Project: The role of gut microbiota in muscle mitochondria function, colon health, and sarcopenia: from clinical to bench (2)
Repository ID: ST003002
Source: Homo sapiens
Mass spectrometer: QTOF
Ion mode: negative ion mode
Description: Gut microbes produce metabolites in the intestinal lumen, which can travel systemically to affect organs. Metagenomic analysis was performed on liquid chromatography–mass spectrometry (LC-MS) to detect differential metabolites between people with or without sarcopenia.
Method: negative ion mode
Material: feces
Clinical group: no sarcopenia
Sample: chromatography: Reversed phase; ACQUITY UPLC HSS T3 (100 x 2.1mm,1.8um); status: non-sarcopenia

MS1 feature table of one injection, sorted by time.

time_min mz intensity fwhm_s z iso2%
8.77 284.931 4.4e2 12 - -
8.78 554.344 1.1e3 4 - -
8.79 347.258 7.7e2 3 - -
8.79 478.293 3.7e2 2 - -
8.79 612.257 3.4e2 3 - -
8.80 170.887 4.7e2 26 - -
8.81 255.196 5.0e2 69 - -
8.81 159.939 4.0e2 28 - -
8.81 210.949 6.0e2 16 - -
8.81 199.902 5.1e2 32 - -
8.81 192.958 4.4e2 19 - -
8.81 537.322 3.2e2 6 - -
8.81 221.843 2.9e2 4 - -
8.82 241.793 6.1e2 18 - -
8.83 225.926 1.0e3 31 - -
8.83 211.946 6.7e2 16 - -
8.83 243.790 4.2e2 16 - -
8.84 101.925 3.2e2 14 - -
8.85 255.821 5.1e2 18 - -
8.85 176.836 2.6e2 9 - -
8.86 257.819 3.8e2 20 - -
8.87 219.845 4.2e2 23 - -
8.87 500.913 3.3e2 19 - -
8.88 212.910 3.3e2 9 - -
8.88 313.237 2.6e2 3 - -
8.89 295.227 8.2e2 3 - -
8.89 210.999 3.6e2 17 - -
8.90 396.202 3.4e2 2 - -
8.90 204.971 2.7e2 5 - -
8.90 102.924 2.4e2 3 - -
8.91 172.884 3.8e2 17 - -
8.91 198.907 3.8e2 15 - -
8.91 247.892 3.5e2 12 - -
8.94 194.988 3.5e2 4 - -
8.96 234.819 3.1e2 8 - -
8.98 578.216 3.7e2 2 - -
9.00 355.263 3.2e2 6 - -
9.00 270.974 3.0e2 3 - -
9.01 226.977 3.0e2 12 - -
9.02 521.259 4.5e2 3 - -
9.03 536.206 9.0e2 4 - -
9.04 233.154 4.0e2 2 - -
9.05 429.296 9.0e2 7 - -
9.06 200.173 2.6e2 2 - -
9.07 269.211 1.2e3 4 - -
9.07 114.949 3.7e2 28 - -
9.08 566.216 4.4e2 3 - -
9.08 471.346 3.4e2 2 - -
9.10 293.210 4.7e2 4 - -
9.11 321.243 6.1e2 3 - -
9.14 241.793 3.7e2 9 - -
9.16 371.258 5.1e2 2 - -
9.17 327.173 5.1e2 3 - -
9.18 59.015 6.9e2 62 - -
9.18 212.910 4.6e2 11 - -
9.18 354.191 3.9e2 3 - -
9.18 210.949 3.8e2 8 - -
9.20 333.264 3.1e2 2 - -
9.21 429.296 4.5e2 3 - -
9.22 248.899 3.2e2 4 - -
9.25 471.346 4.2e2 3 - -
9.27 471.277 5.0e2 3 - -
9.27 201.802 3.7e2 22 - -
9.27 482.251 3.5e2 8 - -
9.27 265.147 3.4e2 7 - -
9.28 460.267 9.6e2 3 1 -
9.28 457.291 6.7e2 4 - -
9.28 435.310 5.7e2 4 - -
9.28 433.247 5.1e2 2 - -
9.30 462.297 1.1e3 4 - -
9.30 103.977 7.7e2 54 - -
9.30 160.936 4.1e2 20 - -
9.30 253.794 3.7e2 3 - -
9.34 285.242 6.5e2 3 - -
9.34 101.002 5.1e2 79 - -
9.34 544.315 4.2e2 4 - -
9.34 494.323 3.1e2 3 - -
9.34 194.989 2.8e2 5 - -
9.35 245.895 9.1e2 22 - -
9.35 626.274 5.7e2 4 - -
9.35 571.334 8.7e2 5 1 -
9.35 568.360 7.8e2 5 - -
9.37 471.346 6.5e2 3 - -
9.37 119.947 3.9e2 11 - -
9.39 143.991 3.5e2 5 - -
9.40 227.201 2.5e2 4 - -
9.43 257.212 5.5e2 3 - -
9.43 265.147 2.8e2 6 - -
9.44 271.227 8.8e2 38 - -
9.44 373.274 5.3e2 3 - -
9.46 138.019 3.0e2 7 - -
9.53 211.170 7.1e2 3 - -
9.54 983.989 3.3e2 32 - -
9.55 536.307 4.0e2 5 - -
9.57 482.250 3.2e2 6 - -
9.57 492.280 2.4e2 2 - -
9.60 201.906 8.2e2 23 - -
9.64 295.227 5.0e2 7 - -
9.64 253.794 4.7e2 19 - -
9.64 222.952 3.5e2 2 - -
